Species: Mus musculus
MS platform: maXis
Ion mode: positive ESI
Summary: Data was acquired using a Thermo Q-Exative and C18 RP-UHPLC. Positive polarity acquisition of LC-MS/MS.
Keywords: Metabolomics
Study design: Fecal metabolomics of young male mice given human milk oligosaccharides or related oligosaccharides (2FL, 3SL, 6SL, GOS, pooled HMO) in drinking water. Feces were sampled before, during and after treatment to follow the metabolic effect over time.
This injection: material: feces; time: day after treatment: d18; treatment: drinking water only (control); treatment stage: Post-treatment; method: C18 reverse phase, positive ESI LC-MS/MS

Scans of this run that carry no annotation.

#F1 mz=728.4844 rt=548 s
728.484	100
447.283	5
505.326	4
117.088	4
389.245	4
506.329	3
621.409	3
175.132	3
563.370	2
108.082	2
726.784	2
233.171	2
177.109	2
371.228	2

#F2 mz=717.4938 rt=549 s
117.089	100
389.245	98
447.286	85
563.366	76
505.324	67
175.130	45
621.411	40
115.073	37
679.446	36
331.204	34
133.083	31
233.173	30
186.120	28
99.078	27

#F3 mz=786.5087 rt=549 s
786.507	100
186.123	7
117.088	6
233.171	6
505.318	6
757.500	6
175.129	5
389.207	5
563.360	4
371.236	4
563.323	4
447.288	4
758.005	4
679.422	3

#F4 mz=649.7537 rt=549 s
649.750	100
117.088	20
175.129	18
133.083	18
505.323	13
447.284	12
491.304	11
411.237	11
469.279	11
389.242	11
509.283	10
621.414	10
99.077	10
115.073	10

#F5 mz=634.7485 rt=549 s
634.739	100
117.088	17
451.242	11
621.409	9
447.279	9
389.241	8
563.365	8
505.324	8
313.195	7
99.078	7
351.201	7
175.129	6
393.200	6
567.328	6

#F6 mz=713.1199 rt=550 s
713.119	100
117.089	20
175.129	11
157.119	11
711.419	10
115.073	10
166.087	8
133.085	7
108.083	7
177.108	7
99.080	7
363.189	7
651.414	7
447.281	6

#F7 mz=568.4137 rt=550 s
145.098	100
133.098	77
173.128	71
157.097	67
209.127	63
159.112	59
185.128	56
183.112	51
171.114	49
143.082	49
119.082	48
197.129	47
476.351	42
338.251	41

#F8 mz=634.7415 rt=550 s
634.738	100
505.325	21
447.282	21
389.246	18
117.087	17
313.191	15
175.131	14
563.362	12
621.397	12
157.119	12
133.082	12
523.297	11
349.173	10
177.109	10

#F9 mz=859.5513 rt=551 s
859.549	100
157.098	7
117.088	7
175.131	5
830.551	5
157.120	5
233.169	4
447.275	4
115.070	4
505.324	4
535.289	4
709.418	4
621.397	4
103.035	3

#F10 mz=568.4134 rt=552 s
145.098	100
209.127	91
476.352	86
159.113	79
173.128	79
157.099	78
147.112	76
199.143	75
171.112	72
183.113	72
119.083	70
133.097	66
105.066	65
131.082	62

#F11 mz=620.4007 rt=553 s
539.993	100
477.978	44
558.002	44
475.984	30
455.978	29
413.965	24
393.962	18
331.943	17
389.241	16
415.962	15
540.998	14
351.955	14
175.130	13
505.321	12

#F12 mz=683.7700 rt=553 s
683.765	100
133.082	10
115.073	9
117.087	7
157.119	6
177.108	6
419.250	5
313.192	5
435.245	5
535.329	5
653.391	5
449.260	5
99.078	5
361.214	4

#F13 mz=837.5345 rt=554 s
837.533	100
117.088	7
115.072	6
433.233	4
665.407	3
448.284	3
157.120	3
175.129	3
503.297	3
621.401	3
757.512	3
505.319	3
375.191	3
781.475	3

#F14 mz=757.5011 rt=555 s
757.499	100
117.088	8
175.129	6
447.282	6
115.071	5
99.079	5
505.319	5
506.326	4
621.404	4
389.239	4
563.363	3
233.171	3
166.086	3
133.082	3

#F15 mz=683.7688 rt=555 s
683.763	100
117.088	11
87.043	8
175.128	6
133.082	6
97.062	6
115.075	5
419.245	5
655.365	4
99.077	4
367.209	4
482.309	4
361.206	4
177.107	4

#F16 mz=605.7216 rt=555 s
605.717	100
447.282	29
117.087	28
305.148	16
374.218	15
375.186	14
563.361	14
330.182	13
233.168	13
505.326	13
261.128	12
435.251	12
603.392	12
177.106	12

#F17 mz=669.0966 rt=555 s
669.091	100
133.083	13
175.129	9
117.088	7
435.245	7
177.108	6
165.094	6
667.393	6
305.154	6
447.279	6
419.245	5
519.318	5
374.216	5
505.285	5

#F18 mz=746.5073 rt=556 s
447.283	100
389.241	88
563.359	86
117.088	78
505.321	70
175.129	59
621.399	54
233.169	46
679.440	42
331.203	41
737.481	39
115.072	31
445.261	30
503.303	30

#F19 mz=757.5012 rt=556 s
757.501	100
117.088	7
175.130	4
389.240	4
447.283	3
563.361	3
621.403	3
233.169	3
505.321	3
115.072	2
133.084	2
737.484	2
99.079	2
177.111	2

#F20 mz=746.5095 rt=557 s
117.088	100
447.282	86
505.323	66
389.243	61
621.404	57
679.446	55
563.365	53
175.130	52
233.168	41
737.489	35
331.204	33
133.082	30
506.324	30
99.077	30

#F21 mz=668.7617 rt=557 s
668.757	100
117.089	12
133.084	11
144.071	10
115.072	9
505.322	9
87.041	7
433.266	7
233.169	7
447.283	7
157.118	6
89.059	6
175.129	6
389.239	6

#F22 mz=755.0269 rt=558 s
505.324	100
447.283	97
117.089	83
621.405	81
679.448	73
175.130	71
389.244	69
563.365	66
737.484	51
233.172	48
331.202	36
186.123	35
622.408	35
680.453	33

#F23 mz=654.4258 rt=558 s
654.419	100
117.088	11
115.075	8
447.285	7
157.119	7
621.407	6
505.327	6
175.132	6
581.343	6
393.198	6
233.172	5
99.078	5
313.190	5
506.321	5

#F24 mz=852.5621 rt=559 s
852.563	100
505.331	7
405.239	6
175.129	5
117.089	5
695.444	4
737.495	4
753.485	4
186.122	4
579.359	4
563.369	4
157.102	4
621.409	3
233.171	3

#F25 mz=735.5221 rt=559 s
732.466	100
732.801	66
732.133	47
733.135	46
117.088	30
733.465	30
108.084	17
175.130	14
115.074	13
133.084	12
733.797	11
233.172	10
177.109	10
99.078	8

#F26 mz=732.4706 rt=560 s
732.470	100
117.089	14
115.076	9
108.084	7
99.078	6
157.119	6
175.131	6
133.084	5
711.438	4
667.411	4
87.042	4
233.170	4
505.308	4
439.773	3

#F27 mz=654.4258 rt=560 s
654.423	100
115.073	11
389.240	10
117.089	10
393.204	9
447.288	9
505.325	8
175.130	6
99.079	6
371.231	5
133.084	5
424.249	5
313.192	5
349.179	5

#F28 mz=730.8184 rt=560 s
133.085	100
117.089	78
115.073	74
144.075	72
99.078	65
393.202	53
177.109	53
505.313	51
727.982	49
349.176	48
233.170	47
461.280	47
639.376	45
520.319	45

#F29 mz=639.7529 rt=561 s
639.746	100
447.289	9
117.089	8
133.083	8
563.367	7
115.073	6
389.245	6
177.109	6
157.120	6
523.301	5
405.239	5
465.258	5
581.340	5
331.206	5

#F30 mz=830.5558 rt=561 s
830.555	100
117.089	8
175.131	6
477.292	4
233.170	3
389.246	3
593.379	3
505.329	3
535.342	2
419.258	2
115.073	2
594.384	2
157.120	2
679.445	2

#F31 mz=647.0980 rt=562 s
175.130	100
505.321	92
117.090	91
621.411	83
639.387	75
360.209	73
447.289	70
389.241	67
313.190	64
349.177	61
447.773	60
645.078	58
563.370	58
581.343	56

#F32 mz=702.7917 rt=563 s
702.788	100
117.088	11
133.084	7
157.120	6
115.074	5
108.084	4
581.339	4
331.201	4
507.306	4
595.355	4
381.233	4
419.257	4
393.207	4
446.272	4

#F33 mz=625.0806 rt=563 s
622.025	100
625.075	62
623.025	33
539.999	15
455.983	7
558.009	7
117.089	6
447.289	6
477.985	5
115.074	5
133.085	5
351.953	5
623.366	5
108.084	5

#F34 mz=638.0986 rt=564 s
447.287	100
117.090	79
175.133	75
233.171	71
635.077	66
133.085	63
505.332	60
363.195	59
389.249	54
115.073	52
635.403	48
87.040	47
634.737	45
448.290	45

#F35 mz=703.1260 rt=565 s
703.123	100
117.090	8
175.131	7
133.085	6
419.258	5
405.245	4
177.108	4
446.278	4
233.170	4
89.057	4
437.229	4
563.365	3
425.263	3
481.258	3

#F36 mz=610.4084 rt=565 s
108.084	100
389.245	99
117.091	93
563.368	87
447.289	79
505.327	77
493.289	74
377.211	67
435.252	66
175.132	60
319.169	50
371.236	50
186.124	47
551.334	47

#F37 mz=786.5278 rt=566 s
786.526	100
117.088	4
447.285	4
389.245	4
563.370	4
233.173	4
505.326	3
175.130	3
186.120	2
621.406	2
679.450	2
331.206	2
115.074	2
157.098	2

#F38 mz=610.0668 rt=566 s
610.062	100
175.132	11
563.371	11
447.284	10
389.243	8
117.089	7
449.264	7
157.119	7
371.235	6
565.344	6
493.285	6
313.196	6
505.326	6
551.330	6

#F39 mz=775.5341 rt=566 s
447.284	100
117.089	81
505.324	66
175.130	54
389.245	53
563.370	41
621.409	36
157.120	34
679.450	34
737.492	30
331.202	30
233.171	26
313.192	24
186.123	23

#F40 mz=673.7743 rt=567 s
673.767	100
177.110	6
117.089	6
347.199	6
233.171	6
133.084	6
405.242	6
175.129	5
391.225	5
565.341	4
447.285	4
421.239	4
435.246	4
446.278	4

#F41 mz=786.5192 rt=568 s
786.519	100
563.362	5
505.320	4
389.240	4
117.088	4
447.282	3
621.400	3
679.442	3
737.485	2
175.128	2
233.168	2
622.406	2
313.190	2
157.120	1

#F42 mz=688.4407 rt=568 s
688.436	100
117.088	9
393.195	8
389.240	6
505.322	6
133.083	5
157.119	5
349.173	5
447.276	4
611.346	4
679.440	4
621.402	3
115.070	3
99.077	3

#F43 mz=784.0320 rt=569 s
447.275	100
389.238	94
563.355	83
781.153	81
781.482	77
505.317	68
621.397	67
679.436	66
780.815	66
175.126	63
117.086	61
233.166	50
781.818	47
737.475	46

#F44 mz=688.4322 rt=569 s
688.429	100
117.087	9
389.236	9
447.276	6
175.126	6
177.105	6
563.354	5
331.197	5
133.081	5
505.314	5
567.313	4
556.328	4
233.166	4
440.248	4

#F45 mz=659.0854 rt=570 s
659.079	100
117.087	10
447.272	6
389.234	5
505.318	5
115.071	5
331.196	5
255.148	5
133.081	5
175.127	5
108.080	5
233.167	5
349.170	4
363.186	4

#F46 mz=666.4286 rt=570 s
117.086	100
115.071	92
505.304	86
349.171	82
133.081	81
563.347	67
175.128	67
621.396	57
447.271	57
418.234	54
447.755	43
313.188	42
389.231	39
157.113	38

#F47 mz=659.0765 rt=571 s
659.073	100
117.086	8
505.313	7
108.080	6
639.365	6
447.270	6
87.039	6
133.078	5
563.346	5
581.322	5
389.233	5
465.242	4
115.070	4
425.239	4

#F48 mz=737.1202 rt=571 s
737.119	100
117.084	6
115.070	4
133.079	4
449.250	4
490.286	4
349.172	4
417.244	3
523.285	3
439.255	3
177.106	3
144.070	3
432.251	3
331.171	3

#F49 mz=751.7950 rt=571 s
751.793	100
117.084	6
144.069	5
133.079	4
389.228	4
87.041	4
697.424	4
233.166	4
115.071	3
175.124	3
177.105	3
727.400	3
391.211	3
609.355	3

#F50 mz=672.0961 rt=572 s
117.085	100
447.267	82
668.736	81
175.125	74
389.232	67
505.307	64
563.348	49
331.194	45
621.383	45
349.166	44
313.181	44
407.204	42
592.352	41
133.079	40

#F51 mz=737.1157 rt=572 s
737.114	100
117.084	6
133.078	6
177.103	4
449.249	4
115.069	4
87.038	4
144.068	4
681.402	3
437.207	3
505.301	3
381.215	3
360.195	3
347.184	3

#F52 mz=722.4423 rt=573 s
722.440	100
133.078	6
117.085	4
363.181	4
115.068	4
89.056	3
497.300	3
391.202	3
681.407	3
711.411	3
99.075	3
108.080	3
446.259	3
175.124	3

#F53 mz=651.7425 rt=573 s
389.229	100
447.269	98
117.085	88
175.125	85
505.312	77
483.276	67
305.142	66
563.350	64
396.222	62
133.079	60
367.201	56
454.259	56
99.074	54
144.070	50

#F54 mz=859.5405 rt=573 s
859.542	100
115.067	5
117.084	4
651.396	4
389.233	4
175.122	4
505.311	4
800.152	3
815.163	3
206.132	3
99.074	3
172.100	3
157.112	3
621.389	2

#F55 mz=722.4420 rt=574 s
722.439	100
117.085	6
133.079	6
87.039	4
447.264	4
115.071	3
144.068	3
679.424	3
175.122	3
177.105	3
468.274	3
490.284	3
695.415	3
410.235	3

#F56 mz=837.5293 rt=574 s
837.529	100
563.345	5
117.085	4
389.232	4
433.255	4
186.114	4
447.271	4
621.384	3
175.124	3
783.114	2
723.455	2
157.093	2
179.114	2
550.335	2

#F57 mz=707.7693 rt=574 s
707.764	100
117.083	7
157.114	5
175.125	5
377.193	5
133.078	4
405.224	4
681.399	4
653.377	4
449.248	4
115.068	4
521.300	3
89.055	3
667.391	3

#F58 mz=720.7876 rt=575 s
117.085	100
133.080	99
157.114	80
233.163	66
177.102	60
717.082	59
175.122	59
717.761	57
115.069	53
551.304	48
439.246	46
717.442	46
402.222	44
381.710	44

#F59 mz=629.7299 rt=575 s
389.230	100
117.084	89
233.163	61
447.269	60
371.221	57
435.231	54
157.112	52
468.277	51
375.214	49
391.210	47
505.306	45
439.251	43
433.254	42
313.179	41

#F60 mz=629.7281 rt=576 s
629.723	100
447.272	10
117.085	8
389.230	6
175.127	6
505.311	6
99.075	6
380.226	5
331.193	4
233.161	4
313.184	4
391.212	4
409.245	4
319.157	4

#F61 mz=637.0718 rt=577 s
389.235	100
447.271	92
505.310	76
621.387	69
403.231	68
563.346	60
117.086	57
331.192	55
157.114	52
461.266	49
319.159	49
493.271	46
403.727	45
239.134	44

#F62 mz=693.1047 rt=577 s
693.101	100
133.081	5
117.086	4
157.118	3
115.071	3
177.106	3
361.206	3
447.274	3
667.398	3
175.128	3
463.273	3
375.223	3
402.242	3
421.222	3

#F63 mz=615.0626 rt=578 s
615.055	100
505.316	11
563.357	9
447.273	8
117.087	7
175.127	7
389.235	7
157.116	5
87.040	5
331.199	5
391.217	4
233.166	4
133.080	4
449.257	4

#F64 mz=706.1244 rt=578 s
117.087	100
99.077	87
625.353	84
679.437	75
505.312	73
233.166	66
563.352	62
133.082	60
157.115	59
702.435	59
703.438	58
175.128	55
702.767	55
621.393	54

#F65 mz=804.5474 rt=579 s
389.241	100
117.088	92
563.362	88
505.320	81
447.280	75
175.129	67
621.400	66
679.443	57
233.168	56
737.482	54
157.119	41
331.200	38
795.522	38
622.404	34

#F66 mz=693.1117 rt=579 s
693.108	100
117.088	6
389.238	5
115.073	5
447.272	5
175.129	4
621.401	3
476.278	3
99.077	3
477.289	3
505.322	3
433.263	3
651.415	3
535.334	2

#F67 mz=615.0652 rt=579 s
615.061	100
389.239	10
447.281	9
117.087	8
175.128	7
563.362	6
505.319	6
503.302	5
391.218	4
445.264	4
371.229	4
463.270	4
405.233	4
612.860	3

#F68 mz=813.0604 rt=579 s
447.280	100
505.320	87
621.404	64
117.087	64
679.439	61
563.360	59
175.128	56
737.482	55
389.240	50
186.118	44
331.200	35
795.522	33
622.402	30
115.071	30

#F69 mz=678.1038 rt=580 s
678.101	100
117.089	8
447.282	7
133.084	6
175.130	6
115.072	4
389.245	4
505.324	4
233.170	3
675.417	3
363.188	3
157.117	3
523.297	3
349.173	3

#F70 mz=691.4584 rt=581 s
389.236	100
117.088	100
563.362	98
505.323	92
447.281	81
687.764	74
115.071	60
133.080	57
476.792	57
621.401	55
607.384	50
679.442	44
688.104	43
144.074	43

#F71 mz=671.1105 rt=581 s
117.088	100
389.241	96
447.283	94
133.082	87
668.081	72
177.108	63
419.253	56
366.225	55
512.314	55
233.170	54
454.270	54
438.272	52
425.250	52
363.190	52

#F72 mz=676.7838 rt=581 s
117.088	100
133.083	83
389.241	81
175.131	77
115.072	72
621.402	70
447.283	69
108.084	69
505.322	64
99.078	63
157.119	57
665.422	57
375.227	54
305.147	51

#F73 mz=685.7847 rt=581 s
447.277	100
389.237	70
349.175	66
563.357	59
418.245	58
117.088	54
639.374	52
447.768	52
621.401	51
505.312	50
418.746	47
407.214	46
534.324	46
679.440	44

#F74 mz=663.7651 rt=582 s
663.759	100
117.089	9
563.362	7
157.118	6
447.282	6
115.072	6
389.240	6
595.351	5
133.082	5
108.083	5
233.168	5
361.211	5
433.269	4
99.078	4

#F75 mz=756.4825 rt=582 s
756.480	100
115.072	5
117.086	5
133.082	4
177.109	4
157.120	4
695.440	3
144.072	3
505.308	3
593.363	3
468.285	3
432.256	3
702.435	3
639.371	3

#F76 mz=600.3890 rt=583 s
600.388	100
389.238	6
117.089	5
447.283	5
409.259	4
453.281	4
108.082	4
505.323	4
115.072	3
366.220	3
448.283	3
342.211	3
506.326	3
593.367	3

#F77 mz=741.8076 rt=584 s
741.806	100
115.072	7
175.127	4
117.088	4
133.083	4
667.406	3
99.077	3
521.310	2
727.438	2
177.108	2
417.248	2
563.358	2
233.168	2
683.402	2

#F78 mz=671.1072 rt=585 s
117.086	100
389.240	92
505.320	83
396.225	72
409.255	69
454.274	66
447.279	64
115.073	58
563.361	58
305.147	57
157.117	53
595.350	51
483.288	50
363.191	49

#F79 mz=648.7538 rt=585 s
648.750	100
117.088	8
108.083	7
447.281	7
389.241	6
505.322	6
99.078	5
115.073	5
175.128	5
377.203	5
333.179	5
621.401	5
87.042	5
439.264	4

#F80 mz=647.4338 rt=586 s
621.400	100
389.241	98
410.248	91
117.088	90
447.283	88
563.362	86
505.319	78
623.385	74
108.083	69
371.233	68
391.220	65
186.121	53
435.242	50
439.270	50

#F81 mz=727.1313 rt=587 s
727.130	100
117.088	6
175.127	5
621.401	4
405.231	3
233.168	3
133.082	3
157.117	3
389.237	3
115.073	3
393.197	3
447.275	2
446.268	2
607.384	2

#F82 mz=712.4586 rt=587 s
712.453	100
117.088	5
175.128	4
115.072	3
709.449	3
157.121	3
391.217	3
623.372	2
133.084	2
417.248	2
563.359	2
477.288	2
361.207	2
551.328	2

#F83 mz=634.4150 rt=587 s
634.408	100
117.088	7
389.240	6
447.281	5
505.320	5
446.275	5
175.129	5
347.194	4
115.072	4
157.120	4
186.116	3
405.234	3
331.199	3
391.221	3

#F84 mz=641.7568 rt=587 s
117.088	100
447.279	91
505.320	81
449.262	79
468.286	74
333.180	68
389.239	67
177.109	67
233.169	64
409.254	60
391.218	53
497.306	52
621.401	48
439.266	48

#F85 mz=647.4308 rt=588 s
389.240	100
505.322	97
447.281	86
233.167	73
563.359	63
175.128	57
117.087	54
381.220	51
313.191	48
449.261	48
115.072	47
621.404	45
506.322	41
565.345	40

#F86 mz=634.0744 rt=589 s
634.071	100
505.318	6
389.238	6
117.087	5
108.081	5
621.397	5
157.118	5
447.279	5
115.072	4
175.128	4
405.236	4
233.167	3
504.313	3
463.273	3

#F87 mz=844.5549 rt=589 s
844.555	100
621.399	5
505.320	5
563.357	4
389.237	4
447.277	4
737.479	4
790.500	3
679.441	3
795.517	3
233.167	3
117.086	3
186.118	3
790.168	3

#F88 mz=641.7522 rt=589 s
117.087	100
331.197	100
447.280	92
389.239	87
381.222	86
380.233	85
409.252	84
175.127	80
439.264	75
410.243	73
391.216	73
496.314	68
621.395	68
380.728	60

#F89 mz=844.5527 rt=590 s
844.554	100
447.277	7
563.355	6
505.319	4
389.237	4
621.395	4
175.126	3
679.434	3
790.499	3
117.086	3
790.163	3
186.119	3
737.478	3
790.829	2

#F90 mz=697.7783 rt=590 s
697.775	100
117.087	6
175.127	4
108.081	4
389.235	3
233.169	3
563.357	3
133.082	2
405.233	2
115.072	2
177.107	2
421.226	2
157.118	2
467.294	2

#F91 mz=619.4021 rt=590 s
619.394	100
539.989	26
477.973	11
117.086	11
447.279	8
563.353	7
475.975	7
505.319	7
413.965	7
419.247	7
557.996	7
175.127	7
389.237	7
405.230	6
